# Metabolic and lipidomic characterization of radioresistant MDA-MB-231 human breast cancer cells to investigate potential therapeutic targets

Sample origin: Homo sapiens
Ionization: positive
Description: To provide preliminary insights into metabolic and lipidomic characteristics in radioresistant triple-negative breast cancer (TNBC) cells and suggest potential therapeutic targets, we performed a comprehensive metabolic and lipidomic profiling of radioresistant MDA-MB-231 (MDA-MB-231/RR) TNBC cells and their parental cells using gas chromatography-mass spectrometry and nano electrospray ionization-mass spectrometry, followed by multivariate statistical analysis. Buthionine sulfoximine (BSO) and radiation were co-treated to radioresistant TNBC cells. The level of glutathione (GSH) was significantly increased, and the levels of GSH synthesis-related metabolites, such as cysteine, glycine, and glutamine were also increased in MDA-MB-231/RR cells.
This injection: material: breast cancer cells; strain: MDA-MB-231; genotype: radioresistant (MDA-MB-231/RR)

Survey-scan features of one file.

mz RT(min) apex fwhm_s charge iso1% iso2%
752.5 0.97 1.9e4 1 - - -
1169.5 0.97 1.9e4 1 1 75 -
824.4 0.97 1.8e4 2 - - -
812.3 0.97 1.8e4 2 - - -
1037.7 0.97 1.8e4 1 - - -
628.1 0.97 1.7e4 1 - - -
631.2 0.97 1.7e4 3 - - -
944.0 0.97 1.6e4 4 - - -
1088.7 0.97 1.6e4 3 - - -
608.7 0.97 3.4e4 6 - - -
774.6 0.97 2.3e4 4 - - -
748.7 0.97 2.2e4 3 - - -
825.3 0.97 2.0e4 2 - - -
797.7 0.97 1.9e4 5 - - -
676.3 0.97 1.8e4 7 - - -
793.3 0.97 1.8e4 3 - - -
591.0 0.97 1.7e4 6 - - -
1038.3 0.97 2.4e4 2 1 71 -
810.6 0.97 2.3e4 2 1 74 -
782.7 0.97 2.2e4 1 - - -
592.4 0.97 1.9e4 3 - - -
1041.8 0.97 1.9e4 3 - - -
1037.5 0.97 1.9e4 4 - - -
1071.9 0.97 1.8e4 6 - - -
623.1 0.97 1.8e4 2 - - -
777.3 0.97 1.7e4 1 - - -
639.5 0.97 1.7e4 1 - - -
805.0 0.97 3.6e4 14 - - -
686.3 0.97 2.3e4 4 - - -
594.0 0.97 2.2e4 3 - - -
768.6 0.97 2.2e4 4 - - -
806.4 0.97 2.1e4 5 - - -
821.2 0.97 2.0e4 2 - - -
593.3 0.97 2.0e4 2 - - -
834.9 0.97 1.9e4 2 - - -
752.2 0.97 1.9e4 2 - - -
986.5 0.97 1.9e4 3 - - -
641.6 0.97 1.9e4 1 - - -
783.5 0.97 1.8e4 2 - - -
706.6 0.97 1.8e4 1 - - -
778.5 0.97 1.8e4 3 - - -
831.1 0.97 1.7e4 2 - - -
578.2 0.98 3.3e4 3 - - -
815.1 0.98 2.4e4 4 - - -
807.7 0.98 2.3e4 1 - - -
814.7 0.98 2.2e4 2 - - -
577.1 0.98 2.2e4 5 - - -
614.9 0.98 1.9e4 2 1 53 -
776.2 0.98 1.9e4 6 - - -
848.2 0.98 1.9e4 1 - - -
671.3 0.98 1.8e4 5 - - -
836.7 0.98 1.8e4 1 - - -
770.4 0.98 2.5e4 2 - - -
609.8 0.98 2.4e4 2 - - -
607.4 0.98 1.9e4 2 - - -
579.9 0.98 1.8e4 7 - - -
823.4 0.98 1.8e4 5 - - -
798.6 0.98 1.7e4 2 - - -
814.2 0.98 1.7e4 5 - - -
532.4 0.98 3.0e4 3 - - -
611.1 0.98 3.0e4 2 - - -
579.0 0.98 2.8e4 2 - - -
789.7 0.98 2.7e4 3 1 70 -
762.8 0.98 2.6e4 3 - - -
685.6 0.98 2.2e4 14 1 63 -
607.0 0.98 2.0e4 2 - - -
832.0 0.98 2.0e4 3 - - -
733.9 0.98 1.8e4 2 - - -
1168.5 0.98 1.8e4 2 - - -
613.5 0.98 1.7e4 2 - - -
790.4 1.07 1.7e4 4 1 52 -
761.9 1.08 2.1e4 4 - - -
1009.0 1.10 3.4e4 1 1 84 -
823.2 1.10 3.3e4 1 1 60 -
782.5 1.10 3.2e4 1 1 49 -
610.9 1.10 3.2e4 1 - - -
895.9 1.10 3.1e4 1 1 72 -
616.9 1.10 3.1e4 1 1 37 -
609.0 1.10 3.1e4 1 1 62 -
825.0 1.10 3.0e4 1 1 81 -
630.5 1.10 2.9e4 1 1 58 -
895.5 1.10 2.9e4 1 1 76 -
824.2 1.10 2.9e4 4 - - -
825.9 1.10 2.9e4 1 - - -
507.4 1.10 2.8e4 1 - - -
810.3 1.10 2.8e4 1 - - -
611.4 1.10 2.8e4 1 - - -
758.5 1.10 2.7e4 1 - - -
815.1 1.10 2.7e4 2 1 83 -
816.6 1.10 2.7e4 3 - - -
608.4 1.10 2.6e4 1 - - -
614.8 1.10 2.5e4 1 1 59 -
782.9 1.10 2.4e4 1 1 65 -
598.6 1.10 2.4e4 1 1 45 -
631.1 1.10 2.4e4 1 1 45 -
832.6 1.10 2.4e4 1 - - -
759.1 1.10 2.4e4 1 - - -
593.8 1.10 2.4e4 2 - - -
593.0 1.10 2.3e4 1 - - -
833.1 1.10 2.3e4 2 - - -
785.1 1.10 2.3e4 1 - - -
834.4 1.10 2.2e4 2 - - -
600.8 1.10 2.2e4 1 - - -
785.4 1.10 2.2e4 3 - - -
595.0 1.10 2.1e4 1 - - -
799.2 1.10 2.1e4 1 - - -
1035.4 1.10 2.1e4 2 1 87 -
796.7 1.10 2.1e4 1 - - -
704.5 1.10 2.1e4 1 1 68 -
1034.6 1.10 2.1e4 1 1 64 -
985.6 1.10 2.1e4 3 - - -
816.0 1.10 2.0e4 5 - - -
832.3 1.10 2.0e4 1 - - -
814.7 1.10 2.0e4 1 - - -
797.2 1.10 1.9e4 1 1 72 -
836.5 1.10 1.9e4 3 - - -
1041.9 1.10 1.9e4 1 - - -
1035.0 1.10 1.9e4 1 1 97 -
592.5 1.10 1.9e4 1 - - -
590.8 1.10 1.9e4 2 - - -
774.8 1.10 1.9e4 1 - - -
832.0 1.10 1.9e4 2 - - -
609.9 1.10 1.9e4 1 - - -
675.8 1.10 1.9e4 2 1 68 -
584.5 1.10 1.8e4 1 - - -
707.6 1.10 1.8e4 1 - - -
607.7 1.10 1.8e4 2 - - -
633.2 1.10 1.8e4 1 - - -
586.3 1.10 1.8e4 1 - - -
985.1 1.10 1.8e4 1 1 88 -
828.2 1.10 1.8e4 2 - - -
757.9 1.10 1.8e4 4 - - -
1041.6 1.10 1.8e4 2 - - -
576.1 1.10 1.8e4 1 - - -
777.3 1.10 1.7e4 1 - - -
600.1 1.10 1.7e4 2 - - -
633.0 1.10 1.7e4 4 - - -
775.8 1.10 1.7e4 2 - - -
830.7 1.10 1.7e4 1 - - -
1072.8 1.10 1.7e4 3 - - -
645.4 1.10 1.6e4 3 - - -
641.1 1.10 1.6e4 2 - - -
687.4 1.10 1.6e4 1 - - -
840.5 1.10 1.6e4 2 1 85 -
850.2 1.10 1.6e4 3 - - -
805.6 1.11 3.1e4 0 - - -
764.0 1.11 1.6e4 4 - - -
507.0 1.11 2.1e4 2 - - -
821.5 1.13 2.0e4 5 - - -
507.6 1.15 3.6e4 3 1 52 -
801.3 1.15 3.5e4 1 - - -
758.5 1.15 3.2e4 1 - - -
594.7 1.15 3.2e4 2 - - -
732.5 1.15 3.0e4 1 - - -
895.8 1.15 2.7e4 2 - - -
610.9 1.15 2.5e4 1 1 55 -
720.5 1.15 2.3e4 1 - - -
611.2 1.15 2.3e4 1 - - -
782.6 1.15 2.2e4 2 1 78 -
733.2 1.15 2.1e4 1 - - -
592.5 1.15 2.0e4 1 - - -
584.7 1.15 2.0e4 2 - - -
774.7 1.15 2.0e4 3 1 61 -
686.9 1.15 1.9e4 2 - - -
834.0 1.15 1.9e4 1 - - -
832.1 1.15 1.9e4 3 - - -
895.4 1.15 1.9e4 2 - - -
734.2 1.15 1.8e4 1 - - -
843.0 1.15 1.8e4 2 - - -
797.6 1.15 1.8e4 6 - - -
579.6 1.15 1.7e4 1 - - -
775.2 1.15 1.7e4 2 1 70 -
594.2 1.15 1.7e4 1 - - -
1042.8 1.15 1.7e4 3 1 75 -
1071.2 1.15 1.6e4 4 - - -
627.6 1.15 1.6e4 1 1 57 -
763.7 1.16 3.3e4 4 1 73 -
762.2 1.16 3.1e4 3 - - -
508.8 1.16 2.2e4 2 - - -
509.3 1.16 1.7e4 4 - - -
509.8 1.16 1.7e4 4 - - -
805.2 1.16 3.0e4 4 - - -
806.7 1.16 2.9e4 3 1 71 -
821.7 1.16 2.5e4 5 - - -
792.1 1.16 2.5e4 5 1 77 -
765.2 1.16 1.9e4 3 1 67 -
794.0 1.16 1.7e4 3 - - -
806.0 1.17 3.3e4 3 - - -
761.2 1.17 3.1e4 6 - - -
762.6 1.17 2.6e4 3 - - -
764.4 1.17 2.4e4 3 - - -
584.7 1.19 2.6e4 1 - - -
808.3 1.19 2.5e4 4 - - -
835.0 1.19 2.1e4 6 - - -
826.2 1.19 1.9e4 9 - - -
780.5 1.19 1.8e4 8 1 60 -
507.2 1.19 1.7e4 1 - - -
785.8 1.19 3.6e4 6 - - -
1036.2 1.19 3.5e4 4 - - -
824.7 1.19 3.4e4 1 1 69 -
800.3 1.19 3.3e4 1 - - -
808.5 1.19 3.2e4 11 - - -
593.4 1.19 2.8e4 1 - - -
985.4 1.19 2.8e4 7 - - -
818.3 1.19 2.7e4 1 - - -
784.3 1.19 2.7e4 1 - - -
985.3 1.19 2.7e4 4 1 77 -
706.5 1.19 2.7e4 1 1 49 -
795.7 1.19 2.5e4 5 - - -
734.5 1.19 2.5e4 4 - - -
895.4 1.19 2.5e4 8 - - -
626.7 1.19 2.4e4 1 - - -
1041.7 1.19 2.4e4 7 - - -
594.2 1.19 2.4e4 1 - - -
796.1 1.19 2.4e4 7 - - -
782.3 1.19 2.4e4 2 - - -
758.1 1.19 2.4e4 1 - - -
798.7 1.19 2.4e4 3 - - -
576.3 1.19 2.3e4 3 - - -
844.0 1.19 2.3e4 4 - - -
799.5 1.19 2.2e4 4 - - -
759.1 1.19 2.2e4 3 - - -
648.6 1.19 2.2e4 4 - - -
984.8 1.19 2.2e4 6 - - -
746.3 1.19 2.2e4 4 - - -
775.2 1.19 2.1e4 6 - - -
598.8 1.19 2.0e4 3 - - -
827.8 1.19 2.0e4 2 - - -
814.1 1.19 2.0e4 11 - - -
829.7 1.19 2.0e4 7 - - -
839.9 1.19 2.0e4 6 - - -
1008.5 1.19 2.0e4 3 - - -
591.4 1.19 2.0e4 5 - - -
630.6 1.19 1.9e4 1 - - -
812.9 1.19 1.9e4 5 - - -
632.7 1.19 1.9e4 4 - - -
577.4 1.19 1.8e4 3 - - -
767.3 1.19 1.8e4 4 - - -
684.1 1.19 1.8e4 4 - - -
608.9 1.19 1.8e4 1 - - -
798.4 1.19 1.8e4 3 - - -
480.6 1.19 1.7e4 5 - - -
747.7 1.19 1.7e4 1 - - -
766.5 1.19 1.7e4 9 - - -
1042.0 1.19 1.7e4 7 - - -
534.9 1.19 1.7e4 3 - - -
683.8 1.19 1.7e4 4 - - -
850.2 1.19 1.7e4 7 - - -
813.6 1.19 1.7e4 4 - - -
1076.4 1.19 1.6e4 3 - - -
838.4 1.19 1.6e4 5 1 74 -
721.7 1.19 1.6e4 1 - - -
894.8 1.19 1.6e4 5 - - -
1008.3 1.19 1.6e4 5 - - -
823.0 1.21 3.0e4 6 1 72 -
759.9 1.21 2.8e4 4 - - -
810.6 1.21 2.4e4 7 1 67 -
841.0 1.21 2.4e4 6 - - -
796.4 1.21 2.3e4 6 1 78 -
809.7 1.21 2.1e4 10 - - -
918.3 1.21 2.1e4 3 - - -
1039.9 1.21 2.0e4 7 1 83 -
1039.5 1.21 2.0e4 4 1 76 -
616.6 1.21 2.0e4 5 - - -
830.5 1.21 2.0e4 5 - - -
592.7 1.21 1.9e4 4 - - -
625.9 1.21 1.9e4 6 - - -
1043.9 1.21 1.9e4 6 - - -
1041.5 1.21 1.9e4 6 - - -
1057.3 1.21 1.8e4 7 1 80 -
1033.9 1.21 1.8e4 4 1 94 -
747.4 1.21 1.8e4 4 - - -
986.9 1.21 1.8e4 4 - - -
703.4 1.21 1.7e4 5 - - -
1043.0 1.21 1.7e4 9 - - -
629.2 1.21 1.7e4 6 - - -
1040.3 1.21 1.6e4 4 - - -
784.9 1.21 3.3e4 5 - - -
508.6 1.21 2.5e4 8 - - -
610.6 1.21 2.5e4 5 - - -
1037.2 1.21 2.4e4 4 - - -
809.4 1.21 2.3e4 7 1 73 -
1033.4 1.21 2.2e4 6 1 98 -
1034.4 1.21 2.1e4 4 1 100 -
832.9 1.21 2.1e4 5 - - -
775.5 1.21 1.9e4 3 - - -
815.4 1.21 1.8e4 7 - - -
592.4 1.21 1.7e4 6 - - -
895.1 1.21 1.7e4 5 - - -
1088.3 1.21 1.6e4 5 - - -
818.0 1.22 3.6e4 6 - - -
608.6 1.22 3.5e4 4 - - -
595.1 1.22 3.5e4 4 - - -
784.5 1.22 3.4e4 5 - - -
782.5 1.22 3.3e4 4 1 75 -
578.9 1.22 3.2e4 6 - - -
817.0 1.22 3.2e4 5 - - -
817.3 1.22 3.1e4 2 - - -
800.0 1.22 3.0e4 6 - - -
563.3 1.22 2.9e4 4 1 50 -
585.5 1.22 2.9e4 5 1 60 -
617.2 1.22 2.8e4 3 - - -
592.9 1.22 2.8e4 3 - - -
615.2 1.22 2.8e4 5 - - -
576.5 1.22 2.7e4 4 1 60 -
577.2 1.22 2.7e4 3 - - -
785.1 1.22 2.7e4 6 - - -
799.5 1.22 2.6e4 6 - - -
814.8 1.22 2.5e4 5 - - -
614.8 1.22 2.5e4 4 - - -
600.6 1.22 2.5e4 3 - - -
612.0 1.22 2.4e4 4 - - -
816.0 1.22 2.4e4 6 - - -
613.0 1.22 2.3e4 5 - - -
641.2 1.22 2.3e4 4 - - -
816.3 1.22 2.3e4 3 - - -
596.0 1.22 2.3e4 4 - - -
832.6 1.22 2.2e4 4 - - -
820.8 1.22 2.2e4 2 - - -
616.2 1.22 2.2e4 6 - - -
839.5 1.22 2.0e4 4 1 80 -
630.9 1.22 1.9e4 6 - - -
812.2 1.22 1.9e4 6 - - -
633.0 1.22 1.9e4 5 - - -
831.7 1.22 1.8e4 4 - - -
575.9 1.22 1.8e4 3 - - -
612.6 1.22 1.8e4 6 - - -
734.1 1.22 1.8e4 3 - - -
598.1 1.22 1.8e4 4 - - -
625.1 1.22 1.7e4 4 - - -
600.9 1.22 1.7e4 4 - - -
772.4 1.22 1.7e4 4 - - -
522.2 1.22 1.7e4 4 - - -
1033.0 1.22 1.7e4 7 - - -
597.2 1.22 1.7e4 6 - - -
1087.9 1.22 1.6e4 6 - - -
841.6 1.22 1.6e4 3 - - -
776.1 1.22 1.6e4 8 1 79 -
639.9 1.22 1.6e4 3 - - -
1057.6 1.22 1.6e4 4 1 75 -
828.9 1.22 1.6e4 11 - - -
816.6 1.24 3.3e4 5 1 82 -
594.9 1.24 3.3e4 4 1 48 -
532.0 1.24 3.3e4 5 1 45 -
799.1 1.24 2.9e4 6 - - -
759.3 1.24 2.4e4 4 - - -
810.7 1.24 2.4e4 5 1 72 -
985.1 1.24 2.3e4 5 - - -
815.7 1.24 2.1e4 4 - - -
777.3 1.24 2.0e4 7 - - -
730.4 1.24 1.9e4 4 1 63 -
1038.8 1.24 1.8e4 6 - - -
796.6 1.24 1.7e4 9 - - -
522.5 1.24 1.7e4 5 - - -
746.8 1.24 2.5e4 6 1 52 -
599.0 1.24 1.9e4 4 - - -
591.1 1.24 1.6e4 5 - - -
1039.2 1.24 1.6e4 11 1 92 -
585.2 1.24 3.3e4 5 - - -
782.7 1.24 2.8e4 2 1 72 -
594.0 1.24 2.2e4 4 - - -
562.9 1.24 2.2e4 5 - - -
746.5 1.24 2.2e4 5 - - -
508.9 1.24 2.0e4 4 - - -
817.4 1.25 3.4e4 1 - - -
734.7 1.25 2.9e4 6 1 56 -
825.4 1.25 2.8e4 3 1 63 -
896.2 1.25 2.7e4 5 1 78 -
821.2 1.25 2.7e4 4 - - -
833.3 1.25 2.7e4 4 1 74 -
720.5 1.25 2.7e4 6 1 54 -
595.7 1.25 2.6e4 1 - - -
609.6 1.25 2.5e4 2 - - -
783.1 1.25 2.5e4 4 - - -
833.1 1.25 2.4e4 4 1 78 -
815.4 1.25 2.4e4 1 - - -
579.6 1.25 2.2e4 3 1 57 -
593.3 1.25 2.2e4 4 - - -
1035.8 1.25 2.1e4 5 1 95 -
897.0 1.25 2.1e4 8 - - -
627.5 1.25 2.1e4 4 - - -
625.5 1.25 2.0e4 1 - - -
833.8 1.25 2.0e4 7 - - -
593.7 1.25 2.0e4 5 - - -
833.6 1.25 1.9e4 5 - - -
776.6 1.25 1.8e4 5 - - -
837.5 1.25 1.8e4 4 1 54 -
811.9 1.25 1.8e4 8 - - -
985.8 1.25 1.8e4 4 - - -
596.6 1.25 1.8e4 4 - - -
564.0 1.25 1.7e4 5 - - -
1044.2 1.25 1.6e4 4 - - -
768.3 1.25 2.9e4 2 - - -
1035.3 1.25 2.9e4 5 1 78 -
808.7 1.25 2.9e4 5 1 67 -
774.6 1.25 2.8e4 2 - - -
799.7 1.25 2.6e4 2 - - -
896.6 1.25 2.6e4 6 - - -
1042.3 1.25 2.6e4 6 - - -
1070.1 1.25 2.5e4 4 - - -
